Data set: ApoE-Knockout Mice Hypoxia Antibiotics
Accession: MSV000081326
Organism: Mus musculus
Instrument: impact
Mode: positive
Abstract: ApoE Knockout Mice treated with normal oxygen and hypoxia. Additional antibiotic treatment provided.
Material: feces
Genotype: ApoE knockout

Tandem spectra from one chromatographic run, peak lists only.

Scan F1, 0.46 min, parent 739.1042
100.0742 [27]
101.0175 [9]
101.0594 [44]
118.0859 [100]
303.0580 [10]
489.4622 [10]
608.8909 [9]
622.0253 [77]
623.0366 [13]
628.9744 [10]

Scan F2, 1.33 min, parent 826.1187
146.0628 [4]
159.0950 [5]
188.0721 [42]
189.0749 [9]
191.1005 [6]
205.0978 [12]
362.6915 [4]
540.0044 [7]
622.0278 [100]
623.0291 [26]

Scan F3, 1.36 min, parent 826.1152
118.0640 [4]
144.0852 [4]
146.0612 [4]
159.0931 [4]
188.0717 [52]
189.0749 [9]
205.0987 [17]
622.0295 [100]
623.0295 [25]
624.0349 [4]

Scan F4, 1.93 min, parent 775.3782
186.0824 [22]
186.1239 [100]
201.1263 [16]
211.1450 [16]
214.1181 [83]
243.1344 [27]
327.2033 [22]
420.2131 [17]
442.2693 [27]
443.2630 [15]

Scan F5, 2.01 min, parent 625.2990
120.0811 [8]
187.1088 [14]
455.9865 [5]
475.9909 [6]
477.9897 [6]
540.0048 [17]
541.0064 [5]
558.0167 [6]
622.0278 [100]
623.0312 [33]

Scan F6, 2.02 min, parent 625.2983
120.0821 [4]
187.1087 [9]
235.1091 [5]
393.9704 [5]
415.9736 [4]
477.9879 [6]
540.0064 [15]
558.0176 [7]
622.0285 [100]
623.0306 [36]

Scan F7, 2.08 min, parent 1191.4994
337.2529 [10]
462.2664 [100]
463.2702 [31]
480.2768 [75]
481.2810 [26]
498.2883 [65]
499.2894 [14]
516.2969 [17]
1013.5735 [12]
1031.5878 [15]

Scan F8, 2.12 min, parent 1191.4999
337.2518 [16]
462.2670 [100]
463.2701 [33]
480.2763 [84]
481.2810 [22]
498.2878 [70]
499.2896 [20]
516.2991 [18]
1013.5772 [14]
1031.5813 [14]

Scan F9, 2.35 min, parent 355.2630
107.0849 [67]
119.0844 [77]
145.1047 [96]
147.1214 [70]
159.1153 [100]
173.1343 [68]
187.1503 [75]
199.1491 [68]
213.1655 [86]
355.2605 [73]

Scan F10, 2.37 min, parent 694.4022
120.0812 [18]
169.0980 [12]
180.1027 [17]
185.0917 [14]
215.1403 [100]
216.1412 [16]
276.1289 [18]
277.1352 [12]
301.1557 [16]
302.1717 [26]

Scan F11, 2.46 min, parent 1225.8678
337.2518 [6]
353.2475 [16]
355.2631 [59]
356.2661 [17]
371.2585 [10]
373.2738 [100]
374.2766 [29]
389.2685 [18]
391.2833 [15]
407.2784 [9]

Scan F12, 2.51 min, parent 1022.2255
159.1176 [3]
337.2529 [8]
355.2639 [67]
356.2670 [15]
373.2744 [100]
374.2770 [24]
391.2845 [61]
392.2877 [16]
407.2787 [4]
817.5807 [5]

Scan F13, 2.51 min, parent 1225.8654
353.2479 [11]
355.2636 [48]
356.2671 [12]
371.2582 [13]
373.2742 [100]
374.2772 [24]
389.2685 [18]
391.2848 [90]
392.2875 [21]
407.2787 [26]

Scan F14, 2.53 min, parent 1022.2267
159.1168 [3]
337.2526 [7]
355.2639 [65]
356.2667 [16]
373.2742 [100]
374.2771 [23]
375.2791 [3]
391.2843 [60]
392.2874 [16]
817.5795 [4]

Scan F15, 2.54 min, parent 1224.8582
353.2474 [10]
355.2633 [52]
356.2663 [12]
371.2581 [16]
373.2741 [100]
374.2766 [25]
389.2686 [18]
391.2842 [75]
392.2869 [20]
407.2781 [28]

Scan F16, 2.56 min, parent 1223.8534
353.2468 [28]
355.2632 [54]
371.2580 [38]
373.2738 [100]
374.2769 [22]
389.2686 [52]
391.2847 [84]
392.2870 [24]
405.2618 [24]
407.2783 [58]

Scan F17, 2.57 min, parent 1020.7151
337.2522 [16]
355.2636 [70]
356.2663 [23]
371.2590 [14]
373.2727 [100]
374.2764 [32]
389.2690 [16]
391.2835 [59]
392.2879 [17]
407.2777 [24]

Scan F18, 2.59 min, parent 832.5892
353.2474 [5]
355.2637 [28]
356.2669 [7]
371.2580 [5]
373.2743 [100]
374.2765 [19]
389.2678 [6]
391.2839 [10]
407.2784 [5]
426.3208 [10]

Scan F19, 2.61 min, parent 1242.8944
355.2643 [22]
356.2673 [6]
373.2749 [100]
374.2780 [20]
391.2850 [10]
426.3220 [52]
427.3248 [13]
431.2768 [6]
817.5816 [25]
818.5836 [13]

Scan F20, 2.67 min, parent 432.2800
110.0719 [11]
141.0996 [10]
145.1021 [13]
159.1191 [15]
161.1352 [13]
183.1169 [11]
355.2607 [11]
429.2651 [15]
430.2608 [21]
432.2783 [100]

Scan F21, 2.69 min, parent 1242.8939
355.2635 [38]
356.2663 [12]
373.2735 [100]
374.2779 [22]
391.2840 [18]
426.3214 [72]
427.3249 [21]
431.2754 [15]
817.5793 [35]
818.5859 [21]

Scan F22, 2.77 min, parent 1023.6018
202.0815 [7]
313.1531 [44]
314.1562 [8]
325.1534 [20]
326.1520 [7]
615.3137 [100]
616.3166 [49]
617.3254 [37]
618.3356 [9]
631.2808 [9]

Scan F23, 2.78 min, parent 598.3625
124.0754 [4]
180.1028 [100]
181.1063 [27]
182.1083 [4]
303.1709 [15]
304.1732 [9]
305.1793 [3]
345.1782 [3]
470.2641 [3]

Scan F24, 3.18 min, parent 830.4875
299.2577 [12]
357.2790 [6]
383.3297 [5]
401.3393 [5]
437.1926 [100]
438.1961 [36]
439.1996 [8]
440.2746 [5]

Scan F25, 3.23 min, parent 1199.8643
413.2661 [24]
414.2662 [9]
415.2817 [100]
416.2838 [36]
417.2882 [8]
433.2917 [30]
434.2924 [8]
494.3182 [5]
807.5731 [13]
808.5721 [11]

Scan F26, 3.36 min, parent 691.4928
221.1565 [17]
253.1960 [20]
299.1998 [33]
321.2523 [19]
339.1909 [17]
339.2527 [18]
357.2773 [100]
358.2787 [33]
374.2062 [17]
689.4177 [22]

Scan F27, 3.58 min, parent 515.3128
104.1071 [34]
146.9826 [27]
313.2735 [22]
415.2207 [3]
459.2474 [100]
460.2515 [12]
478.3286 [4]

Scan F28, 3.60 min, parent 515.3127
86.0962 [4]
104.1070 [34]
146.9833 [26]
164.9903 [3]
176.9933 [3]
313.2738 [32]
314.2743 [4]
459.2475 [100]
460.2494 [16]
478.3270 [4]

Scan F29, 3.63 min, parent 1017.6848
104.1069 [39]
184.0744 [100]
459.2476 [30]
496.3378 [70]
497.3450 [19]
518.3209 [67]
519.3239 [32]
522.3532 [51]
523.3586 [15]
1017.6823 [19]

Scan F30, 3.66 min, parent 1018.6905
104.1074 [23]
184.0745 [100]
185.0776 [11]
459.2508 [8]
496.3401 [59]
497.3445 [18]
518.3212 [18]
519.3242 [12]
522.3548 [40]
523.3596 [15]
